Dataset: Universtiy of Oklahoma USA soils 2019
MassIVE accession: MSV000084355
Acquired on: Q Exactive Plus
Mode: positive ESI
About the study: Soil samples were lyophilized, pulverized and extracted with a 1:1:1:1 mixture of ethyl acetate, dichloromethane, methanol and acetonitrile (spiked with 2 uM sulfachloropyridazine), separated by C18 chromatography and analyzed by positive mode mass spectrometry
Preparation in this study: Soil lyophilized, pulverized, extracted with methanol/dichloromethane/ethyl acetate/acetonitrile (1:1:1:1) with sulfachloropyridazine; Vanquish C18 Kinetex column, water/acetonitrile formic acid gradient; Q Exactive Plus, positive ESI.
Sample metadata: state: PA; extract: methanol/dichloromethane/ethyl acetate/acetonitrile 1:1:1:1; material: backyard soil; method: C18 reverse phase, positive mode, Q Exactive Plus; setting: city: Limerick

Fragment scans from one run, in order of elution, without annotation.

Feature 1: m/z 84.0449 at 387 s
(56.050, 22); (84.045, 100)

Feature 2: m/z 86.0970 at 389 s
(58.066, 10); (68.050, 2); (69.034, 9); (69.070, 21); (86.097, 100)

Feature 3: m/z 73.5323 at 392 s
(50.690, 6); (52.618, 7); (53.183, 7); (56.050, 100); (57.034, 41); (64.560, 7); (65.047, 7); (71.018, 12); (71.021, 9)

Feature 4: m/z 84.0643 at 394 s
(56.050, 100)

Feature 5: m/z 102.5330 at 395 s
(56.966, 100); (70.013, 13); (70.989, 4); (79.018, 43); (88.024, 19)

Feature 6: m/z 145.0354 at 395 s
(60.987, 3); (62.930, 11); (78.998, 6); (97.008, 12); (103.956, 3); (104.009, 4); (121.966, 30); (122.019, 100); (140.030, 4); (145.035, 22)

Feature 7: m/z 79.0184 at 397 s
(50.124, 5); (55.037, 5); (61.011, 12); (63.998, 45); (71.593, 11); (74.609, 6); (79.022, 100)

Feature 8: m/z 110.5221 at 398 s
(56.965, 12); (60.045, 7); (77.999, 12); (79.018, 7); (87.004, 100); (88.005, 18); (88.024, 13); (96.010, 11); (97.010, 12); (99.014, 7)

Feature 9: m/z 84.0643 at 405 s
(56.050, 100)

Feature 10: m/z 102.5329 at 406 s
(56.965, 100); (69.957, 14); (70.013, 13); (79.018, 41); (88.023, 16)

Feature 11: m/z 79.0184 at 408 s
(58.665, 5); (59.895, 4); (61.011, 12); (63.998, 49); (69.429, 5); (70.112, 34); (73.146, 4); (79.022, 100)

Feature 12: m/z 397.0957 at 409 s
(56.965, 15); (91.055, 100); (149.048, 10); (197.012, 6); (253.074, 24); (271.085, 8); (276.090, 5); (279.053, 13); (297.064, 28); (397.095, 22)

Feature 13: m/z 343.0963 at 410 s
(56.965, 63); (149.048, 36); (197.012, 32); (253.074, 79); (271.084, 29); (276.090, 20); (279.053, 55); (297.064, 100); (302.069, 29); (320.080, 24)

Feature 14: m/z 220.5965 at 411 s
(56.965, 55); (57.071, 100); (90.977, 26); (130.010, 11); (131.038, 7); (144.021, 8); (149.048, 15); (179.001, 10); (197.012, 31); (215.022, 7)

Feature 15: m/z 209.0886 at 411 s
(56.965, 8); (84.960, 100); (85.963, 14); (102.970, 14); (120.981, 5); (125.986, 16); (126.990, 6); (143.997, 19); (145.000, 8); (167.013, 6)

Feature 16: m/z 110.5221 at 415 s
(56.965, 9); (60.045, 5); (72.938, 6); (77.999, 11); (87.004, 100); (88.005, 22); (88.023, 10); (96.010, 11); (97.010, 12); (99.014, 8)

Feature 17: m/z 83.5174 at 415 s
(56.050, 100); (58.963, 46); (73.048, 54)

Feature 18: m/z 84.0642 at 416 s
(55.055, 3); (56.050, 100); (67.055, 3)

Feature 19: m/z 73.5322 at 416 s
(50.019, 7); (51.474, 7); (53.564, 7); (54.352, 8); (54.474, 8); (56.050, 100); (56.058, 17); (57.034, 37); (60.962, 8); (70.551, 45)

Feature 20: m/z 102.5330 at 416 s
(56.965, 100); (70.013, 14); (79.018, 47); (88.024, 21)

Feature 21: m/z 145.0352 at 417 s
(62.930, 27); (78.997, 7); (84.960, 3); (97.008, 12); (103.956, 6); (121.966, 55); (122.019, 100); (145.035, 25)

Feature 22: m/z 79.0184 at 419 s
(53.270, 5); (61.011, 20); (63.998, 49); (71.624, 6); (71.628, 6); (75.360, 4); (79.022, 100)

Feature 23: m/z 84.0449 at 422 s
(56.050, 23); (84.045, 100)

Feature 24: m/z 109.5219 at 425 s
(72.938, 5); (77.999, 13); (86.007, 5); (87.004, 100); (96.010, 13)

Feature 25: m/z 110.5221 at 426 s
(56.965, 8); (69.045, 4); (72.938, 6); (77.999, 11); (87.004, 100); (88.005, 24); (88.023, 10); (96.010, 10); (97.010, 14); (99.014, 7)

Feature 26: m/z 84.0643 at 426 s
(55.055, 4); (56.050, 100); (67.055, 4)

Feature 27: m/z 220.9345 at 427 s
(56.966, 13); (57.071, 11); (90.977, 100); (174.984, 13); (198.001, 6)

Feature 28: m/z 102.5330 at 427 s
(56.965, 100); (70.013, 15); (79.018, 42); (88.024, 16)

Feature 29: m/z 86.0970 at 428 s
(57.058, 3); (58.066, 9); (69.034, 11); (69.071, 20); (86.097, 100)

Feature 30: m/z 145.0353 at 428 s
(62.930, 35); (78.997, 6); (84.960, 7); (97.008, 13); (103.956, 11); (121.966, 83); (122.019, 100); (145.035, 29)

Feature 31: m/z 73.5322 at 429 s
(56.050, 100); (56.058, 15); (57.034, 23); (57.071, 12); (61.478, 10); (71.734, 17)

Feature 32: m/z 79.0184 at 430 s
(50.645, 4); (50.774, 4); (60.446, 4); (61.011, 20); (63.998, 50); (75.865, 4); (79.022, 100)

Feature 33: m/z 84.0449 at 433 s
(56.050, 23); (67.055, 1); (84.045, 100)

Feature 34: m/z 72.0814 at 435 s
(55.019, 2); (55.055, 39); (56.050, 1); (57.058, 11); (72.081, 100)

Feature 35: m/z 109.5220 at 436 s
(72.938, 4); (77.999, 12); (86.007, 5); (87.004, 100); (96.010, 11); (98.014, 4)

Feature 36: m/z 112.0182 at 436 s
(56.966, 18); (68.008, 19); (77.013, 21); (84.081, 6); (86.019, 6); (89.002, 100); (91.914, 4); (95.025, 5); (98.008, 76); (112.018, 7)

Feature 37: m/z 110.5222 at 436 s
(56.965, 6); (72.938, 6); (77.999, 12); (87.004, 100); (88.005, 23); (88.023, 8); (90.948, 4); (96.010, 12); (97.010, 14); (99.014, 8)

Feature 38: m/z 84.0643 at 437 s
(56.050, 100); (67.055, 3)

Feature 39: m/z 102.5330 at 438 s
(56.965, 100); (70.013, 8); (79.018, 37); (88.023, 16)

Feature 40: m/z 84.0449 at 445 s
(56.050, 25); (67.055, 1); (84.045, 100)

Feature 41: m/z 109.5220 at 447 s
(72.938, 4); (77.999, 12); (86.007, 3); (87.004, 100); (96.010, 12); (98.014, 3)

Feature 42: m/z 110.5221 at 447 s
(56.965, 6); (69.045, 5); (72.938, 7); (77.999, 14); (87.004, 100); (88.005, 32); (88.024, 7); (96.010, 11); (97.010, 18); (99.014, 8)

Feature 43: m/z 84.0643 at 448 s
(56.050, 100)

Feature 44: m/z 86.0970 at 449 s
(57.058, 2); (58.066, 8); (69.034, 11); (69.070, 26); (86.097, 100)

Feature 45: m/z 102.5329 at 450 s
(56.965, 100); (70.013, 12); (79.018, 43); (88.024, 22)

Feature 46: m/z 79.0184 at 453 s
(61.011, 18); (61.275, 5); (63.998, 60); (66.446, 5); (79.022, 100)

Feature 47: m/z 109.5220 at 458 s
(72.938, 4); (77.999, 15); (86.007, 4); (87.004, 100); (96.010, 12); (98.014, 4)

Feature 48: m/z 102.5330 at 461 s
(56.966, 100); (70.013, 13); (71.900, 5); (79.018, 46); (88.023, 14)

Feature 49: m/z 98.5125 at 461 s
(55.055, 4); (56.965, 100); (57.045, 30); (70.066, 16); (80.050, 4); (96.099, 4)

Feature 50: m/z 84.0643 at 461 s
(56.050, 100)

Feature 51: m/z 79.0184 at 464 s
(51.524, 6); (52.660, 5); (61.011, 10); (63.998, 56); (72.182, 7); (79.022, 100)

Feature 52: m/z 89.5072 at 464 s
(61.029, 15); (70.066, 3); (72.045, 12); (72.081, 100)

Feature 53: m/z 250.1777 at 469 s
(62.889, 5); (71.026, 12); (88.032, 6); (204.183, 21); (209.213, 5); (250.177, 100)

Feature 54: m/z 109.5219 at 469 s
(69.045, 4); (72.938, 4); (77.999, 15); (86.007, 5); (87.004, 100); (96.010, 13); (98.014, 5)

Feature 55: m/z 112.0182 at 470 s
(79.997, 3); (88.005, 7); (89.002, 100); (95.024, 4); (98.008, 60); (100.011, 6); (112.018, 26)

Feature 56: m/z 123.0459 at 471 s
(56.965, 44); (70.013, 39); (79.018, 100); (80.050, 86); (95.049, 30)

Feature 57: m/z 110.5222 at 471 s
(56.965, 5); (69.045, 9); (70.066, 4); (72.938, 7); (77.999, 15); (87.004, 100); (88.005, 65); (96.010, 13); (97.010, 39); (99.014, 8)

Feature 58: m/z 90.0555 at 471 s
(70.066, 8); (70.997, 18); (72.081, 100); (90.055, 8)

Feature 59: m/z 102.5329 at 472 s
(56.965, 100); (70.013, 12); (70.992, 5); (70.995, 4); (79.018, 50); (88.024, 20)

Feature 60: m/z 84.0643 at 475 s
(52.019, 3); (55.055, 4); (56.050, 100); (57.071, 4); (64.091, 3)

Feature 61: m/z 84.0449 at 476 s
(56.050, 24); (84.045, 100)

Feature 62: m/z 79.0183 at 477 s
(50.525, 5); (54.223, 5); (58.611, 5); (61.011, 21); (62.180, 5); (63.998, 45); (71.247, 5); (71.250, 8); (74.011, 6); (79.022, 100)

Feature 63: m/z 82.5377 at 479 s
(51.560, 10); (55.055, 80); (56.050, 100); (71.274, 10)

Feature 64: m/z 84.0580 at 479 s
(56.050, 100); (71.939, 4); (84.056, 99)

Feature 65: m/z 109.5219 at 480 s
(69.045, 6); (72.938, 5); (77.999, 14); (86.007, 4); (87.004, 100); (96.010, 12); (98.014, 13)

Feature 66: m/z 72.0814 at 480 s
(53.039, 2); (55.055, 46); (57.058, 10); (72.081, 100)

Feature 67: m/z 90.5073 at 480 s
(72.081, 100); (84.942, 5)

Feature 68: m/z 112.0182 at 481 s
(79.997, 5); (89.002, 100); (98.008, 52); (112.018, 31)

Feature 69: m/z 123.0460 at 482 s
(56.966, 97); (79.018, 100); (80.050, 56); (95.050, 29); (96.045, 28)

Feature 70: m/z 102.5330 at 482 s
(56.965, 100); (70.013, 6); (79.018, 40); (88.024, 20); (91.028, 3)

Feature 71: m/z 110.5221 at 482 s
(69.045, 10); (72.938, 5); (77.999, 11); (78.999, 6); (87.004, 81); (88.005, 100); (90.948, 4); (96.010, 10); (97.010, 53); (99.014, 7)

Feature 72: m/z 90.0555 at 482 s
(69.953, 12); (69.957, 14); (70.066, 7); (72.081, 100); (90.055, 5)

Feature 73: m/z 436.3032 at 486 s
(62.043, 3); (95.086, 3); (157.928, 4); (161.135, 3); (216.855, 3); (340.695, 3); (436.300, 100)

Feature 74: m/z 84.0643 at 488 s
(56.050, 100); (65.960, 3)

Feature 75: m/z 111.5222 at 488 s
(70.066, 4); (88.005, 100); (89.002, 42); (97.010, 65); (98.008, 27); (100.014, 4)

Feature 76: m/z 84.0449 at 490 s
(56.050, 23); (84.045, 100)

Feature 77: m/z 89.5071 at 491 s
(61.029, 17); (70.066, 4); (72.045, 12); (72.081, 100)

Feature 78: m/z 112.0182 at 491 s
(79.997, 5); (88.005, 7); (89.002, 100); (98.008, 56); (107.013, 4); (112.018, 30)

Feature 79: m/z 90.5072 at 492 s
(57.790, 4); (70.501, 4); (71.250, 8); (72.081, 100); (72.260, 3); (77.268, 3)

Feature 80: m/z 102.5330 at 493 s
(56.965, 100); (58.066, 3); (59.061, 3); (70.013, 13); (74.097, 3); (79.018, 47); (88.024, 19)

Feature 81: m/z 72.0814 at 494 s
(55.019, 3); (55.055, 43); (57.058, 12); (72.081, 100)

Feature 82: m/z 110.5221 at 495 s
(69.045, 9); (70.066, 3); (77.999, 7); (78.999, 6); (87.004, 34); (88.005, 100); (93.045, 3); (96.010, 6); (97.010, 54); (106.015, 4)

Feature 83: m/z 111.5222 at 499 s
(70.066, 4); (88.005, 100); (89.002, 42); (97.010, 58); (98.007, 25)

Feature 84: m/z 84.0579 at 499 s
(56.050, 79); (67.055, 3); (84.056, 100)

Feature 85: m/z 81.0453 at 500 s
(53.039, 6); (54.035, 89); (62.990, 7); (79.055, 42); (81.045, 100)

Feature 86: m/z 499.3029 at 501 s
(58.918, 1); (69.940, 6); (71.981, 1); (121.101, 1); (130.061, 1); (206.169, 1); (226.951, 1); (254.138, 1); (335.219, 12); (499.303, 100)

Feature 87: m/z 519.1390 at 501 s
(73.047, 28); (91.058, 52); (114.073, 16); (149.045, 26); (167.055, 50); (266.999, 19); (281.050, 17); (283.030, 21); (299.061, 100); (344.976, 30)

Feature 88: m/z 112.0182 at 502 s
(59.931, 3); (70.066, 4); (79.997, 8); (88.005, 6); (89.002, 100); (97.010, 4); (98.008, 58); (101.011, 6); (107.013, 4); (112.018, 31)

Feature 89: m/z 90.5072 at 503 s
(70.066, 6); (72.045, 3); (72.081, 100)

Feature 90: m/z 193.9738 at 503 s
(58.066, 29); (107.049, 19); (135.044, 100); (176.071, 4)

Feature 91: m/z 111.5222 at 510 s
(70.066, 9); (78.999, 6); (79.997, 3); (88.005, 100); (89.002, 48); (97.010, 50); (98.007, 25)

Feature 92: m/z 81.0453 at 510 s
(53.039, 8); (54.035, 85); (79.055, 14); (81.045, 100)

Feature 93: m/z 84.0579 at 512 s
(56.050, 90); (57.054, 16); (67.055, 4); (69.058, 4); (69.898, 24); (84.056, 100)

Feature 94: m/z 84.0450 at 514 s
(56.050, 22); (57.054, 1); (69.058, 1); (84.045, 100)

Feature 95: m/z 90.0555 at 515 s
(70.066, 4); (72.081, 100); (90.055, 11)

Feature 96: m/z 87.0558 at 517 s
(59.061, 23); (60.045, 9); (70.066, 100); (87.056, 73)

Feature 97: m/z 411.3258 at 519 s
(55.055, 9); (57.071, 10); (67.055, 12); (69.070, 60); (81.070, 13); (83.086, 16); (95.086, 11); (109.101, 14); (123.117, 9); (411.324, 100)

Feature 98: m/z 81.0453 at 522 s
(53.039, 7); (54.035, 89); (79.055, 18); (81.045, 100)

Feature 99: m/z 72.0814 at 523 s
(53.039, 2); (55.018, 2); (55.055, 43); (56.050, 2); (57.058, 8); (72.081, 100)

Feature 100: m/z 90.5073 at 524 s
(70.066, 6); (72.045, 4); (72.081, 100)
